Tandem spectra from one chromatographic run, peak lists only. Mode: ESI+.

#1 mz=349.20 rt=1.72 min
(193.170, 5), (216.140, 7), (256.099, 7), (279.702, 5), (288.122, 19), (289.133, 11), (299.139, 53), (306.134, 54), (317.151, 10), (321.076, 15), (331.165, 100), (332.150, 9)

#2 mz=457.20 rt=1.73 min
(172.076, 6), (190.086, 100), (191.095, 7), (227.103, 24), (297.159, 29), (298.167, 9), (326.171, 23), (337.153, 6), (353.063, 6), (397.173, 32), (397.214, 17), (415.186, 10), (429.203, 7), (439.183, 10)

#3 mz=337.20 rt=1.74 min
(144.081, 66), (203.035, 18), (228.103, 33), (277.142, 19), (281.079, 29), (287.042, 17), (293.128, 33), (305.135, 17), (305.165, 100), (308.162, 11), (309.076, 74), (309.166, 16), (319.146, 16), (320.165, 70)

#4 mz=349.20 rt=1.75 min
(95.032, 6), (121.027, 7), (153.853, 7), (256.096, 7), (271.067, 6), (287.053, 14), (289.132, 10), (293.079, 8), (299.138, 74), (306.133, 99), (317.123, 7), (321.075, 37), (331.165, 100), (332.147, 16)

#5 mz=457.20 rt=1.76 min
(190.086, 52), (199.108, 22), (227.103, 79), (231.170, 10), (297.159, 15), (298.168, 5), (326.171, 100), (337.154, 4), (397.172, 13), (397.216, 11), (415.186, 5), (439.103, 6), (439.190, 6), (439.256, 10)

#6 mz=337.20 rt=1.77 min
(144.081, 55), (173.107, 13), (249.147, 21), (277.141, 49), (292.134, 12), (293.129, 15), (305.137, 16), (305.164, 80), (307.145, 15), (308.165, 58), (309.076, 23), (309.167, 46), (319.149, 19), (320.164, 100)

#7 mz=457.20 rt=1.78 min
(147.046, 7), (172.077, 7), (190.086, 100), (227.102, 8), (295.108, 6), (297.160, 30), (298.167, 11), (326.171, 14), (380.134, 17), (397.173, 25), (397.215, 31), (411.110, 5), (415.188, 10), (429.200, 5)

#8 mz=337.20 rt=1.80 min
(144.081, 37), (269.140, 10), (277.141, 14), (279.123, 9), (280.123, 9), (292.133, 40), (294.147, 16), (305.165, 60), (307.142, 16), (308.164, 100), (309.167, 30), (319.144, 10), (320.164, 90), (322.166, 17)

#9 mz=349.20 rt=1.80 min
(108.080, 6), (205.028, 9), (208.075, 8), (210.091, 6), (247.039, 27), (283.039, 26), (289.050, 6), (299.138, 15), (301.049, 9), (306.133, 21), (317.127, 16), (317.164, 100), (331.060, 20), (331.165, 25)

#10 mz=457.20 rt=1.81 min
(190.086, 100), (191.096, 11), (284.113, 11), (295.151, 17), (297.159, 28), (298.167, 11), (337.154, 9), (387.197, 8), (397.172, 24), (397.211, 55), (411.114, 24), (413.214, 27), (415.186, 16), (429.198, 9)

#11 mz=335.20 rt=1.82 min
(168.080, 8), (171.091, 14), (182.097, 8), (214.086, 17), (216.102, 8), (221.107, 10), (228.101, 30), (242.117, 11), (249.138, 18), (261.138, 7), (262.146, 7), (275.154, 34), (303.149, 100), (307.144, 11)

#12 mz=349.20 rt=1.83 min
(187.018, 8), (205.028, 28), (229.028, 10), (247.039, 100), (259.039, 8), (271.039, 7), (273.054, 7), (283.039, 78), (289.049, 19), (301.049, 34), (313.049, 17), (317.128, 8), (317.164, 14), (331.059, 66)

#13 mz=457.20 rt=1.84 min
(190.086, 91), (228.102, 76), (229.105, 97), (284.110, 15), (295.151, 40), (297.160, 26), (325.071, 85), (350.160, 37), (387.197, 28), (397.172, 39), (397.215, 54), (411.113, 40), (413.213, 100), (439.225, 17)

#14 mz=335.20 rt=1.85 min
(144.080, 9), (154.065, 9), (171.091, 56), (214.086, 8), (221.107, 16), (228.102, 16), (235.122, 6), (247.122, 10), (249.138, 34), (261.138, 8), (275.154, 51), (303.149, 100), (307.143, 15), (317.150, 9)

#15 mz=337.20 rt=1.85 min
(144.080, 12), (160.076, 8), (190.032, 22), (218.027, 4), (228.101, 5), (234.022, 6), (265.170, 5), (283.106, 4), (293.060, 4), (305.164, 33), (308.163, 8), (309.159, 6), (319.144, 7), (320.164, 100)

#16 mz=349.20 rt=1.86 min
(187.018, 6), (199.017, 3), (205.028, 28), (223.038, 4), (229.028, 10), (247.039, 100), (259.039, 9), (271.039, 7), (273.055, 6), (283.039, 80), (289.049, 23), (301.049, 32), (313.049, 14), (331.060, 71)

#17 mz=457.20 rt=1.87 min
(169.084, 6), (188.107, 6), (190.086, 18), (228.102, 92), (229.105, 100), (248.144, 6), (277.170, 15), (295.109, 6), (295.154, 7), (350.159, 15), (397.173, 11), (397.214, 15), (411.114, 8), (413.215, 11)

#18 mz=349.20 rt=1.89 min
(158.096, 11), (187.018, 7), (205.029, 29), (229.029, 9), (247.039, 100), (259.039, 8), (261.139, 19), (273.055, 7), (283.039, 81), (289.050, 20), (301.050, 31), (313.050, 17), (317.164, 11), (331.060, 71)

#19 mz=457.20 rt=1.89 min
(190.086, 23), (228.102, 46), (229.105, 52), (277.170, 12), (295.151, 13), (295.180, 61), (297.160, 5), (337.053, 6), (397.173, 100), (397.214, 26), (411.112, 19), (415.186, 15), (439.185, 26), (448.682, 14)

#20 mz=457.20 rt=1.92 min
(185.108, 2), (188.107, 2), (190.086, 8), (228.102, 2), (229.105, 4), (277.170, 11), (295.180, 100), (295.209, 3), (397.168, 6), (397.216, 8), (415.182, 2), (427.204, 6), (439.182, 4), (448.680, 3)

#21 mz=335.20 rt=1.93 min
(144.080, 3), (168.081, 2), (207.092, 3), (216.102, 4), (221.107, 13), (228.102, 11), (247.123, 9), (249.139, 15), (261.139, 8), (275.154, 28), (291.112, 2), (303.149, 100), (307.144, 15), (317.149, 5)

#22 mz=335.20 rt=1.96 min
(183.092, 3), (207.091, 4), (216.102, 4), (221.107, 20), (228.102, 6), (232.112, 3), (247.123, 9), (248.130, 3), (249.138, 19), (261.139, 10), (275.117, 4), (275.154, 39), (303.149, 100), (307.144, 19)

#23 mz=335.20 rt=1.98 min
(117.070, 3), (207.092, 2), (216.103, 2), (221.107, 12), (228.102, 4), (247.123, 5), (249.139, 10), (261.139, 6), (275.154, 21), (303.149, 100), (307.144, 10), (326.156, 8), (326.658, 8)

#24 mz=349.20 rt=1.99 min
(144.081, 12), (173.107, 7), (239.117, 3), (252.102, 3), (253.133, 35), (267.110, 2), (271.143, 2), (281.128, 26), (285.159, 21), (299.139, 60), (313.154, 100), (317.150, 97), (321.159, 2), (331.165, 68)

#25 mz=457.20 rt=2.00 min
(147.045, 12), (188.107, 17), (190.086, 45), (218.080, 15), (288.928, 7), (295.113, 25), (297.156, 15), (328.365, 7), (338.407, 7), (388.989, 16), (397.172, 18), (397.213, 100), (408.175, 11), (429.199, 6)

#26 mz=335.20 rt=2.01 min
(120.080, 14), (228.101, 6), (249.139, 3), (275.154, 5), (303.148, 100), (307.145, 3), (319.151, 2), (326.658, 15)

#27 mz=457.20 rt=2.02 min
(188.109, 18), (190.088, 16), (234.184, 8), (397.214, 94), (405.712, 7), (408.180, 22), (411.033, 23), (413.200, 7), (425.206, 7), (427.205, 100), (429.043, 13), (436.208, 10), (439.226, 10), (448.208, 16)

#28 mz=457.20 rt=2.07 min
(181.864, 5), (188.109, 17), (190.088, 14), (195.121, 6), (211.929, 6), (249.252, 6), (277.172, 7), (322.018, 5), (337.195, 7), (397.212, 100), (408.182, 6), (446.463, 6), (452.532, 6), (455.215, 6)

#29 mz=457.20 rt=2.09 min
(174.786, 5), (188.108, 17), (190.087, 16), (200.863, 5), (205.911, 5), (212.837, 5), (297.159, 6), (367.134, 5), (367.197, 12), (387.664, 5), (397.213, 100), (408.178, 10), (423.247, 5), (425.207, 6)

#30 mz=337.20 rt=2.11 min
(120.080, 2), (265.169, 19), (293.164, 4), (305.164, 14), (308.164, 9), (320.164, 100)

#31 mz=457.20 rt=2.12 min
(188.107, 19), (190.086, 17), (277.177, 82), (295.187, 32), (302.120, 7), (337.189, 18), (347.951, 6), (369.189, 68), (371.168, 28), (397.212, 100), (408.176, 21), (409.179, 5), (439.230, 84), (448.679, 7)

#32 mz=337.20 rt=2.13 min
(120.080, 2), (265.169, 27), (293.164, 5), (305.164, 16), (308.163, 8), (320.163, 100)

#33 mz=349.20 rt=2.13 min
(112.044, 8), (117.915, 6), (231.155, 7), (247.122, 39), (260.096, 6), (261.140, 12), (289.099, 21), (289.134, 29), (290.106, 9), (317.130, 100), (317.165, 23), (318.667, 6), (321.160, 22), (340.673, 12)

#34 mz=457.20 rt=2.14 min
(131.894, 7), (188.108, 15), (190.088, 12), (209.775, 6), (277.179, 23), (295.188, 15), (337.192, 21), (338.199, 55), (367.200, 23), (369.185, 20), (397.214, 100), (408.177, 13), (439.231, 28), (450.842, 10)

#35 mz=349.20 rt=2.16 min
(193.166, 7), (212.070, 10), (244.096, 18), (247.123, 18), (248.130, 6), (256.095, 6), (289.133, 41), (300.938, 6), (307.142, 7), (317.128, 100), (321.160, 30), (331.143, 6), (337.175, 13), (340.671, 7)

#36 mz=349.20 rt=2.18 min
(167.070, 3), (181.076, 3), (182.084, 4), (233.108, 7), (247.123, 44), (248.131, 10), (260.095, 3), (261.139, 3), (288.090, 3), (289.134, 23), (299.118, 3), (317.129, 100), (321.160, 27)

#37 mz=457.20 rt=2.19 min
(167.031, 7), (179.032, 3), (193.047, 2), (205.047, 17), (225.073, 100), (255.084, 30), (263.089, 12), (277.105, 2), (295.115, 48), (338.199, 3), (397.213, 5), (425.142, 9)

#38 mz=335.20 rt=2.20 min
(120.081, 10), (168.081, 14), (182.096, 9), (196.076, 12), (214.086, 22), (216.102, 13), (228.102, 67), (242.117, 18), (267.113, 16), (275.154, 20), (303.149, 92), (317.128, 85), (319.162, 12), (326.662, 100)

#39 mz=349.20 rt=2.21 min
(167.070, 4), (182.083, 4), (233.107, 6), (247.122, 46), (248.131, 10), (260.094, 3), (261.137, 3), (288.089, 2), (289.097, 5), (289.133, 23), (299.117, 2), (317.128, 100), (321.159, 29)

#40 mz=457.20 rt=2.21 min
(167.033, 6), (188.108, 7), (190.087, 10), (205.047, 10), (225.073, 100), (255.084, 28), (263.087, 10), (295.115, 40), (338.198, 7), (397.213, 46), (408.180, 14), (425.138, 9), (425.204, 6), (448.689, 7)

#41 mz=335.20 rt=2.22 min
(228.102, 7), (240.102, 5), (263.082, 5), (275.154, 4), (289.133, 11), (303.149, 25), (317.128, 93), (319.162, 10), (326.662, 100)

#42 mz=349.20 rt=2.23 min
(247.122, 12), (289.097, 100), (289.130, 8), (290.103, 6), (317.128, 50), (321.160, 9), (340.176, 5)

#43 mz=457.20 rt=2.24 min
(176.083, 13), (188.108, 10), (190.088, 7), (207.102, 100), (211.084, 4), (297.161, 6), (367.204, 4), (375.846, 4), (397.171, 5), (397.212, 67), (408.178, 12), (411.169, 6), (427.203, 21), (439.222, 11)

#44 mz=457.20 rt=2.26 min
(172.022, 5), (172.046, 4), (184.070, 5), (188.107, 11), (207.102, 8), (211.000, 6), (224.196, 5), (244.132, 5), (348.038, 5), (367.199, 17), (397.213, 100), (408.178, 24), (425.205, 17), (439.225, 22)

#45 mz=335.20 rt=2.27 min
(228.102, 2), (263.081, 24), (281.092, 2), (291.149, 17), (303.149, 9), (317.128, 56), (319.162, 6), (326.662, 100)

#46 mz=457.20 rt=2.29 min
(188.107, 38), (282.133, 20), (295.108, 6), (309.835, 4), (353.185, 8), (367.201, 58), (397.212, 100), (408.180, 59), (425.206, 31), (426.703, 5), (427.201, 10), (439.222, 13), (448.696, 8), (450.881, 4)

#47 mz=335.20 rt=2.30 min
(228.102, 2), (237.102, 2), (263.081, 32), (275.154, 4), (281.092, 3), (289.132, 3), (291.149, 21), (303.149, 22), (317.128, 84), (319.161, 7), (326.661, 100)

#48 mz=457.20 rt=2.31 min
(188.107, 17), (257.129, 5), (282.134, 8), (302.259, 4), (323.172, 10), (351.179, 47), (353.186, 23), (367.200, 8), (397.213, 66), (408.181, 100), (425.210, 40), (429.212, 12), (438.203, 4), (439.227, 15)

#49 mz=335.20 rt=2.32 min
(228.101, 3), (263.081, 5), (275.154, 5), (303.149, 19), (317.128, 18), (319.162, 21), (326.662, 100)

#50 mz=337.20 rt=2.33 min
(120.081, 3), (305.164, 28), (308.164, 7), (320.164, 87), (321.182, 2), (328.677, 100)

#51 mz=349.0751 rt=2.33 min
(217.020, 9), (233.108, 6), (242.079, 6), (247.121, 15), (263.079, 9), (269.081, 9), (280.190, 5), (289.132, 77), (317.126, 53), (317.162, 32), (321.159, 24), (337.021, 6), (340.182, 10), (349.075, 100)

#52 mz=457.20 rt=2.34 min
(188.108, 15), (250.133, 5), (295.055, 9), (323.170, 21), (350.106, 35), (351.178, 100), (353.182, 17), (397.213, 93), (408.181, 63), (425.210, 23), (429.212, 33), (437.337, 6), (438.958, 6), (439.219, 19)

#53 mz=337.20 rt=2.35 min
(120.080, 3), (277.169, 2), (305.164, 31), (308.164, 7), (320.164, 100), (321.178, 2), (328.170, 3), (328.677, 77)

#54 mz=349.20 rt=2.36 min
(247.124, 3), (289.134, 100), (317.129, 10), (317.165, 9), (340.670, 3)

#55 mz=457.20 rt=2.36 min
(188.108, 13), (190.087, 6), (192.959, 6), (295.055, 7), (311.041, 9), (351.176, 14), (353.182, 9), (365.183, 6), (396.178, 9), (397.212, 100), (408.181, 63), (425.208, 37), (427.209, 10), (439.217, 15)

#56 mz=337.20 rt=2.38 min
(120.081, 3), (277.170, 3), (305.164, 39), (308.164, 8), (320.164, 100), (328.171, 3), (328.677, 20)

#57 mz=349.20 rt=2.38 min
(147.045, 12), (182.097, 6), (191.035, 16), (228.101, 6), (247.124, 18), (276.159, 6), (289.133, 100), (305.128, 6), (317.096, 7), (317.129, 75), (317.166, 23), (321.158, 25), (328.160, 7), (331.147, 8)

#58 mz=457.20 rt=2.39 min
(171.870, 5), (178.053, 5), (188.108, 11), (271.810, 5), (351.176, 9), (388.993, 11), (397.212, 100), (408.181, 35), (412.348, 5), (418.196, 5), (425.206, 17), (427.207, 12), (429.212, 11), (439.218, 17)

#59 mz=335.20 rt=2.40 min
(275.154, 10), (303.149, 100), (326.661, 12)

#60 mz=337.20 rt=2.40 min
(120.081, 3), (248.131, 3), (305.164, 38), (308.164, 8), (320.164, 100), (328.679, 17)

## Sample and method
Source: Catharanthus roseus
MS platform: LTQ Orbitrap Elite
Preparation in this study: Petal crude extract in methanol; LC-ESI-Orbitrap (LTQ Orbitrap Elite), positive ion mode, targeted MS/MS on selected precursor m/z values.
Sample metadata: extract: methanol crude extract; material: petal; method: positive mode, targeted MS/MS precursors 335, 337, 349, 457
Study: Vinca alkaloid analysis of the petal of Catharanthus roseus by LC-ESI-Orbitrap
Tags: Catharanthus roseus, Vinca alkaloids, MeOH crude extract, LC-MS/MS
MassIVE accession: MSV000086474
